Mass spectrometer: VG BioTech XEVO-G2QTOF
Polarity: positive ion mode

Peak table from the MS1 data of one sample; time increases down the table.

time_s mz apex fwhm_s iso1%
645 285.914 1.2e2 1 -
645 113.017 4.0e2 4 -
645 267.275 2.2e2 2 -
646 163.038 1.4e2 2 -
647 139.992 1.8e2 4 -
647 149.019 1.5e2 1 -
647 171.148 1.7e2 6 -
647 147.931 1.6e2 3 -
647 114.015 1.2e2 4 -
649 142.129 1.8e2 3 -
650 363.312 1.7e2 2 -
650 606.246 1.6e2 1 -
650 684.484 1.5e2 2 57
650 297.246 3.2e2 1 -
650 408.365 1.2e2 4 -
650 101.073 2.3e2 2 -
651 591.387 1.7e2 4 -
651 163.040 2.1e2 6 -
651 407.331 1.1e2 4 -
651 265.249 1.9e2 2 -
651 482.395 1.9e2 3 -
652 239.237 1.4e2 2 -
652 200.129 1.4e2 3 -
652 614.497 1.4e2 16 -
652 299.255 1.4e2 4 -
652 411.216 1.4e2 2 -
652 267.231 1.2e2 3 -
652 381.079 2.7e2 9 -
652 85.074 2.6e2 1 -
652 227.202 2.4e2 9 -
652 570.460 1.9e2 2 -
652 109.100 1.7e2 2 -
652 356.284 1.5e2 2 -
652 679.434 1.3e2 3 -
652 639.159 1.2e2 3 -
652 251.048 1.2e2 2 -
653 265.251 3.6e2 2 -
653 111.521 3.3e2 2 -
653 241.216 2.5e2 2 -
653 509.407 2.0e2 4 -
653 202.180 1.6e2 4 -
653 170.098 1.4e2 3 -
653 597.461 1.3e2 5 -
653 153.128 4.3e2 11 -
653 459.317 2.4e2 2 -
653 249.252 2.4e2 2 -
653 182.963 1.9e2 2 -
653 184.131 1.8e2 9 -
653 282.277 1.8e2 10 -
653 227.199 1.6e2 5 -
653 163.115 1.3e2 2 -
653 223.988 2.9e2 4 -
653 171.148 2.8e2 3 -
653 279.238 2.2e2 3 -
653 225.171 1.6e2 3 -
653 282.255 1.3e2 3 -
654 223.991 2.4e2 7 -
654 269.247 1.5e2 4 -
654 483.406 1.5e2 3 -
654 299.266 1.1e2 3 -
654 691.420 2.7e2 5 -
654 321.217 2.6e2 4 -
654 449.115 2.4e2 4 -
654 111.115 1.8e2 4 -
654 422.388 1.6e2 4 -
654 391.278 1.3e2 3 -
654 446.122 1.2e2 3 -
654 465.379 3.6e2 3 -
654 591.373 2.2e2 9 -
654 173.129 1.6e2 7 -
654 634.444 1.2e2 2 -
655 654.449 3.1e2 3 -
655 415.285 3.0e2 2 -
655 251.186 1.6e2 5 -
655 349.175 1.1e2 7 -
655 421.356 4.7e2 6 -
655 255.232 4.5e2 13 -
655 352.324 3.9e2 5 -
655 295.226 2.6e2 6 -
655 698.499 2.0e2 3 -
655 658.500 1.8e2 7 -
655 679.442 1.6e2 9 -
655 285.240 1.4e2 5 -
656 570.462 3.6e2 5 -
656 373.258 3.4e2 4 -
656 591.388 3.0e2 8 -
656 352.313 2.6e2 6 -
656 235.207 2.5e2 6 -
656 95.085 1.9e2 6 -
656 354.413 1.9e2 4 -
656 123.115 1.6e2 4 -
656 99.080 1.5e2 7 -
656 235.175 1.4e2 4 -
656 599.413 3.7e2 6 -
656 635.415 3.4e2 8 22
656 615.405 2.4e2 5 -
656 317.211 2.2e2 6 -
656 547.371 2.1e2 8 -
656 617.431 2.1e2 6 -
656 435.291 2.0e2 6 -
